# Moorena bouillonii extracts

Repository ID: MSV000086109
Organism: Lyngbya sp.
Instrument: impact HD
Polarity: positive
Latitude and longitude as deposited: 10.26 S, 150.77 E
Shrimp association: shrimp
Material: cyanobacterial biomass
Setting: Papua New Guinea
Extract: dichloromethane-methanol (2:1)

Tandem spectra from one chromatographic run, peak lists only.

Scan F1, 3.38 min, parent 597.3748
- Large (>33%): 210.131 / 224.148
- Medium (8-33%): 211.135 / 225.151
- Small (<8%): 152.046

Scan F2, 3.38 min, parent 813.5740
- Large (>33%): 813.573
- Small (<8%): 112.084 / 190.106 / 210.130 / 224.149 / 255.157 / 303.196 / 304.197 / 331.192 / 487.243

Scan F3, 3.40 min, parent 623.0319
- Large (>33%): 477.986 / 540.004 / 623.031
- Medium (8-33%): 331.944 / 393.963 / 413.971 / 415.967 / 455.983 / 475.990 / 541.007 / 558.015 / 620.360
- Small (<8%): 289.932 / 351.951 / 379.166 / 457.979 / 619.356 / 621.361

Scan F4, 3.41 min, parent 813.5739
- Large (>33%): 813.573
- Small (<8%): 112.084 / 184.022 / 190.103 / 198.040 / 210.130 / 224.148 / 303.197 / 304.196 / 331.190 / 386.260 / 387.260 / 402.235

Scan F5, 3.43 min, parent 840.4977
- Large (>33%): 156.079 / 397.299 / 444.190 / 571.293
- Medium (8-33%): 116.043 / 128.081 / 182.098 / 213.143 / 243.155 / 270.193 / 359.134 / 398.303 / 445.194 / 482.355 / 513.276 / 572.297 / 598.331 / 840.496

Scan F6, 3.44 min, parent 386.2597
- Large (>33%): 386.259
- Medium (8-33%): 283.254
- Small (<8%): 121.075 / 135.059 / 149.111 / 156.116 / 157.080 / 177.069 / 223.046 / 225.023 / 226.023 / 268.285 / 284.252

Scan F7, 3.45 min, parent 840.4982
- Large (>33%): 156.079 / 270.193 / 397.300 / 444.190 / 571.294
- Medium (8-33%): 116.044 / 128.082 / 182.098 / 213.143 / 243.155 / 331.137 / 359.134 / 398.303 / 445.193 / 482.355 / 572.297 / 598.330 / 840.497

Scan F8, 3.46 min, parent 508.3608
- Large (>33%): 178.102 / 266.161
- Medium (8-33%): 133.077 / 161.074 / 179.105 / 196.114 / 356.250 / 444.305 / 476.333 / 477.336
- Small (<8%): 122.034 / 150.105 / 160.090 / 162.078 / 267.166 / 445.308

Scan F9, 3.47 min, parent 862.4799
- Large (>33%): 862.479
- Medium (8-33%): 593.279 / 708.340
- Small (<8%): 140.082 / 184.023 / 200.108 / 212.056 / 213.059 / 224.148 / 399.153 / 412.159 / 589.230 / 594.280 / 595.274 / 709.350 / 800.310 / 859.619 / 860.622

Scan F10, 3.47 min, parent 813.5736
- Large (>33%): 813.572
- Small (<8%): 116.042 / 140.085 / 198.042 / 210.131 / 224.147 / 225.153 / 386.261 / 399.223 / 431.238 / 444.193 / 447.271 / 509.275 / 531.252 / 605.343 / 810.486 / 811.432 / 811.478

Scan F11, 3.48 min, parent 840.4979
- Large (>33%): 156.079 / 270.193 / 397.299 / 444.190 / 571.294
- Medium (8-33%): 100.083 / 116.044 / 128.082 / 182.098 / 213.143 / 243.155 / 331.137 / 359.134 / 398.303 / 445.193 / 482.354 / 572.297 / 840.497

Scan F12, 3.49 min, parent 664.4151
- Large (>33%): 664.415
- Medium (8-33%): 224.148 / 424.224
- Small (<8%): 206.099 / 246.095 / 250.093 / 264.107 / 264.144 / 283.102 / 310.153 / 360.174 / 378.182 / 395.245 / 425.229 / 487.273 / 551.330 / 552.330 / 600.362

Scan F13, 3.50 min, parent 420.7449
- Large (>33%): 100.082 / 114.101 / 116.044 / 182.044 / 331.140 / 397.299
- Medium (8-33%): 99.015 / 121.038 / 137.108 / 201.105 / 243.156 / 270.194 / 299.275 / 318.229 / 359.133 / 418.207 / 418.293 / 419.216

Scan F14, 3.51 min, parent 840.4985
- Large (>33%): 156.079 / 270.193 / 397.300 / 444.191 / 571.293
- Medium (8-33%): 100.083 / 116.044 / 128.081 / 182.098 / 213.142 / 243.156 / 331.138 / 359.135 / 398.303 / 445.193 / 482.355 / 572.297 / 840.498

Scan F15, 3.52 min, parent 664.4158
- Large (>33%): 664.415
- Medium (8-33%): 310.151 / 424.226
- Small (<8%): 206.100 / 224.148 / 246.095 / 264.106 / 264.142 / 283.102 / 360.168 / 377.235 / 378.182 / 395.244 / 425.228 / 487.274 / 551.328 / 552.328 / 600.361

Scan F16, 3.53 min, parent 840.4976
- Large (>33%): 156.079 / 270.193 / 397.299 / 444.190 / 571.293
- Medium (8-33%): 100.083 / 116.043 / 128.081 / 182.098 / 213.143 / 243.155 / 331.139 / 359.134 / 398.302 / 445.193 / 482.353 / 572.296 / 840.494

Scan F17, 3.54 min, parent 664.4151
- Large (>33%): 664.415
- Medium (8-33%): 246.095 / 424.226 / 551.328
- Small (<8%): 206.101 / 224.149 / 264.107 / 264.144 / 283.102 / 310.152 / 360.172 / 378.180 / 425.229 / 425.274 / 487.274 / 488.283 / 552.332 / 600.363

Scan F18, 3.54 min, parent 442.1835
- Large (>33%): 370.228 / 406.205
- Medium (8-33%): 407.208 / 408.203
- Small (<8%): 139.012 / 371.230

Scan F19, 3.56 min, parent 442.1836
- Large (>33%): 370.228 / 406.205
- Medium (8-33%): 139.012 / 371.232 / 407.208 / 408.203
- Small (<8%): 409.204

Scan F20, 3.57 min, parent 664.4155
- Large (>33%): 664.414
- Medium (8-33%): 424.226 / 551.328
- Small (<8%): 206.100 / 224.149 / 246.095 / 264.108 / 264.146 / 282.155 / 283.103 / 310.153 / 360.168 / 378.179 / 425.228 / 487.277 / 505.286 / 552.327 / 600.361

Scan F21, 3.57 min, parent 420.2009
- Large (>33%): 99.015
- Medium (8-33%): 81.038 / 95.056 / 98.030 / 109.073 / 114.101 / 116.043 / 133.076 / 171.072 / 251.141 / 253.138 / 269.153 / 286.181
- Small (<8%): 100.083 / 107.058 / 119.059 / 121.074 / 322.302

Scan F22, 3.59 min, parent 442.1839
- Large (>33%): 370.227 / 406.205
- Medium (8-33%): 139.012 / 407.209 / 408.203
- Small (<8%): 371.231

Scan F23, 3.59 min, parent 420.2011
- Large (>33%): 99.015 / 322.300
- Medium (8-33%): 81.037 / 88.081 / 95.056 / 98.030 / 109.074 / 114.100 / 116.043 / 133.076 / 171.073 / 185.090 / 251.142 / 269.152 / 286.181 / 298.269
- Small (<8%): 147.093 / 284.254

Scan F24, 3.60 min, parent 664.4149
- Large (>33%): 664.415
- Medium (8-33%): 310.151 / 424.225 / 551.330
- Small (<8%): 206.100 / 224.149 / 246.096 / 264.107 / 283.101 / 360.167 / 377.233 / 378.182 / 395.245 / 425.226 / 487.272 / 488.276 / 600.360 / 618.369

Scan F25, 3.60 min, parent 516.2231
- Large (>33%): 195.044 / 480.244
- Medium (8-33%): 308.164 / 412.241 / 444.269 / 448.219 / 450.215 / 481.249 / 482.243
- Small (<8%): 196.047 / 272.186 / 309.168 / 310.161 / 449.223 / 483.244

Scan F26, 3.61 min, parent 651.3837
- Large (>33%): 651.383
- Medium (8-33%): 224.148 / 283.103 / 410.210
- Small (<8%): 100.084 / 169.025 / 196.151 / 246.131 / 284.105 / 355.250 / 377.234 / 411.211 / 483.338 / 505.320 / 523.299 / 523.327 / 648.417 / 649.373

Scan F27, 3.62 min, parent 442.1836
- Large (>33%): 370.227 / 406.205
- Medium (8-33%): 139.012 / 407.209 / 408.202
- Small (<8%): 371.231

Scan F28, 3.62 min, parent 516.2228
- Large (>33%): 195.044 / 480.245
- Medium (8-33%): 308.164 / 412.240 / 444.267 / 448.218 / 481.249 / 482.242
- Small (<8%): 272.185 / 310.162 / 449.223 / 450.216 / 483.246

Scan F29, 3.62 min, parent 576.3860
- Large (>33%): 576.385
- Medium (8-33%): 428.272 / 429.272 / 460.298 / 544.359 / 545.363
- Small (<8%): 252.181 / 306.194 / 307.197 / 348.205 / 400.272 / 416.306 / 461.303 / 514.307 / 546.365 / 574.332

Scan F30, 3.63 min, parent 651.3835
- Large (>33%): 651.383
- Medium (8-33%): 224.149 / 283.102 / 410.209
- Small (<8%): 169.026 / 196.151 / 246.132 / 284.106 / 355.250 / 377.233 / 411.214 / 483.339 / 505.320 / 523.299 / 523.331 / 648.419 / 649.368 / 649.419

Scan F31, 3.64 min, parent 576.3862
- Large (>33%): 428.272 / 576.386
- Medium (8-33%): 429.275 / 460.299 / 544.358 / 545.362
- Small (<8%): 306.193 / 348.206 / 400.275 / 416.309 / 461.303 / 546.367

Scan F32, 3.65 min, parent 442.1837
- Large (>33%): 370.228 / 406.205
- Medium (8-33%): 139.012 / 407.209 / 408.203
- Small (<8%): 371.231 / 409.207 / 410.186

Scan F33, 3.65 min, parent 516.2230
- Large (>33%): 195.044 / 480.244
- Medium (8-33%): 308.164 / 444.267 / 448.217 / 481.247 / 482.243
- Small (<8%): 272.186 / 309.166 / 310.161 / 412.240 / 449.223 / 450.213 / 483.245

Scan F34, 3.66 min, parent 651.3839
- Large (>33%): 651.383
- Medium (8-33%): 224.149 / 283.103 / 410.208 / 648.422
- Small (<8%): 169.026 / 196.150 / 246.133 / 284.108 / 355.252 / 377.234 / 411.215 / 483.337 / 505.319 / 523.324 / 524.333 / 649.365 / 649.426

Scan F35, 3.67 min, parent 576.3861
- Large (>33%): 428.272 / 576.386
- Medium (8-33%): 429.275 / 460.298 / 544.359 / 545.362
- Small (<8%): 306.194 / 348.205 / 400.279 / 416.307 / 430.279 / 461.303 / 546.365

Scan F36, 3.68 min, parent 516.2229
- Large (>33%): 195.044 / 480.245
- Medium (8-33%): 308.163 / 444.267 / 448.218 / 481.248 / 482.242
- Small (<8%): 196.048 / 272.185 / 309.168 / 310.160 / 412.240 / 450.215 / 483.245

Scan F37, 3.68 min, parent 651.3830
- Large (>33%): 651.384
- Medium (8-33%): 224.149 / 283.102 / 410.209 / 648.419 / 649.369
- Small (<8%): 169.026 / 196.150 / 210.132 / 246.131 / 284.110 / 355.250 / 377.238 / 411.207 / 483.338 / 523.296 / 523.331 / 649.417

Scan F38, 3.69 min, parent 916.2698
- Large (>33%): 421.134 / 422.111 / 481.159 / 880.294 / 881.293 / 882.294 / 916.270
- Medium (8-33%): 224.148 / 352.165 / 424.109 / 467.144 / 551.104 / 820.270 / 821.273 / 822.268 / 856.246 / 858.245 / 883.294

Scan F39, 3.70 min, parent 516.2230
- Large (>33%): 195.044 / 480.244
- Medium (8-33%): 308.164 / 444.266 / 448.218 / 481.248 / 482.243
- Small (<8%): 196.048 / 272.185 / 309.166 / 310.162 / 412.240 / 483.245

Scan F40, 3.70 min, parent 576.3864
- Large (>33%): 576.386
- Medium (8-33%): 428.271 / 429.275 / 460.298 / 544.359 / 545.362
- Small (<8%): 306.193 / 348.205 / 400.274 / 416.306 / 461.303

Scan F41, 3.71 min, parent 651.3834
- Large (>33%): 649.367 / 651.382
- Medium (8-33%): 224.148 / 283.104 / 395.162 / 409.177 / 410.210 / 648.420 / 649.419
- Small (<8%): 196.150 / 210.131 / 284.108 / 355.252 / 377.234 / 483.342 / 505.318 / 522.266 / 523.326

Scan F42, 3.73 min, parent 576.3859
- Large (>33%): 428.272 / 576.385
- Medium (8-33%): 429.275 / 460.298 / 544.359 / 545.362
- Small (<8%): 306.194 / 348.206 / 400.279 / 416.306 / 461.300

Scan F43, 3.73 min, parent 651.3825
- Large (>33%): 648.420 / 649.369 / 651.382
- Medium (8-33%): 210.132 / 224.149 / 283.103 / 362.185 / 395.161 / 409.178 / 410.208 / 522.268 / 649.418
- Small (<8%): 100.082 / 295.103 / 377.230 / 408.233 / 523.287 / 523.326

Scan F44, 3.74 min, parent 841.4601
- Large (>33%): 841.458
- Small (<8%): 156.080 / 210.130 / 224.148 / 270.195 / 345.117 / 373.115 / 383.279 / 397.306 / 425.209 / 426.211 / 439.225 / 444.189 / 458.168 / 459.174 / 585.271 / 667.372 / 839.476

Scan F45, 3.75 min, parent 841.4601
- Large (>33%): 841.460
- Medium (8-33%): 425.210
- Small (<8%): 156.078 / 210.131 / 224.147 / 225.153 / 251.111 / 325.146 / 345.117 / 383.281 / 397.299 / 426.214 / 439.223 / 440.233 / 444.186 / 458.171 / 585.269 / 667.367

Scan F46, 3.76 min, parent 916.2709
- Large (>33%): 467.141 / 880.294 / 882.291 / 916.269
- Medium (8-33%): 224.149 / 407.120 / 421.136 / 422.112 / 436.125 / 481.159 / 565.120 / 820.271 / 821.274 / 822.271 / 858.247 / 881.296 / 883.306
- Small (<8%): 438.122

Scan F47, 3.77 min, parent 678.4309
- Large (>33%): 678.432
- Medium (8-33%): 424.223 / 438.243 / 551.329
- Small (<8%): 210.131 / 224.150 / 246.096 / 260.113 / 283.103 / 310.148 / 324.169 / 392.192 / 425.232 / 439.243 / 487.275 / 552.329 / 614.372 / 660.413

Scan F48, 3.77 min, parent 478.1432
- Large (>33%): 404.189 / 440.168
- Medium (8-33%): 139.012 / 405.193 / 406.188 / 441.171 / 442.164
- Small (<8%): 368.212 / 407.192 / 443.167 / 444.159

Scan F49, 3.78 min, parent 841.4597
- Large (>33%): 841.459
- Small (<8%): 116.044 / 210.131 / 224.149 / 251.110 / 389.258 / 391.275 / 425.208 / 426.212 / 439.225 / 440.167 / 440.229 / 442.164 / 667.371 / 839.470 / 839.585

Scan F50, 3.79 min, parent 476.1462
- Large (>33%): 404.190 / 440.167
- Medium (8-33%): 139.012 / 368.212 / 405.192 / 406.188 / 441.170 / 442.165
- Small (<8%): 407.188

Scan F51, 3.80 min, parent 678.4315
- Large (>33%): 678.432
- Medium (8-33%): 424.227 / 551.329
- Small (<8%): 206.100 / 210.130 / 224.147 / 246.098 / 260.110 / 264.141 / 310.152 / 324.168 / 360.172 / 378.185 / 392.197 / 438.240 / 439.231 / 487.274 / 614.379

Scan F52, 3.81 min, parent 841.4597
- Large (>33%): 841.460
- Small (<8%): 224.147 / 251.114 / 425.210 / 426.213 / 439.226 / 440.228 / 667.368 / 668.378

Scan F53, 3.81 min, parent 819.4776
- Large (>33%): 111.016 / 143.047
- Medium (8-33%): 99.015 / 115.048 / 144.050 / 175.076 / 193.104 / 207.120 / 211.115 / 225.132 / 229.128 / 243.144 / 471.292
- Small (<8%): 75.011 / 101.031 / 123.091 / 137.108 / 244.149

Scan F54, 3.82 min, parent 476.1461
- Large (>33%): 404.189 / 440.169
- Medium (8-33%): 139.012 / 368.212 / 405.192 / 406.188 / 416.233 / 441.170 / 442.164
- Small (<8%): 120.015 / 414.235

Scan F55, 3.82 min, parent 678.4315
- Large (>33%): 678.431
- Medium (8-33%): 224.148 / 424.227 / 551.327
- Small (<8%): 206.098 / 220.117 / 246.094 / 246.133 / 264.106 / 283.103 / 310.152 / 324.168 / 360.167 / 438.244 / 487.273 / 505.286 / 552.330 / 614.372

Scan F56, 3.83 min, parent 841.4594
- Large (>33%): 841.460
- Medium (8-33%): 425.210
- Small (<8%): 210.131 / 224.147 / 251.112 / 391.274 / 426.213 / 439.226 / 440.169 / 440.228 / 667.366 / 668.372 / 839.588

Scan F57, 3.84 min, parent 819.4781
- Large (>33%): 111.016 / 143.046
- Medium (8-33%): 99.014 / 115.048 / 175.076 / 193.103 / 207.119 / 211.116 / 225.132 / 229.127 / 243.144
- Small (<8%): 75.011 / 101.031 / 123.091 / 137.108 / 144.050 / 224.149 / 471.293

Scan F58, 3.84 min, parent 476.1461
- Large (>33%): 404.190 / 440.167 / 442.164
- Medium (8-33%): 139.013 / 368.212 / 405.193 / 406.188 / 414.234 / 415.240 / 416.232 / 441.170
- Small (<8%): 402.290 / 407.191 / 417.235

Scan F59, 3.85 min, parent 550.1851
- Large (>33%): 195.044 / 478.230 / 514.207 / 516.204
- Medium (8-33%): 306.150 / 342.126 / 344.125 / 446.203 / 479.233 / 480.227 / 482.180 / 515.210 / 517.207
- Small (<8%): 196.048 / 307.152 / 447.205 / 448.200 / 484.176

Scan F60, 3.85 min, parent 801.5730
- Large (>33%): 801.574
- Medium (8-33%): 799.554
- Small (<8%): 121.039 / 210.130 / 224.148 / 291.144 / 348.281 / 399.219 / 401.215 / 404.190 / 440.168 / 442.170 / 474.190 / 798.400 / 798.465 / 799.385
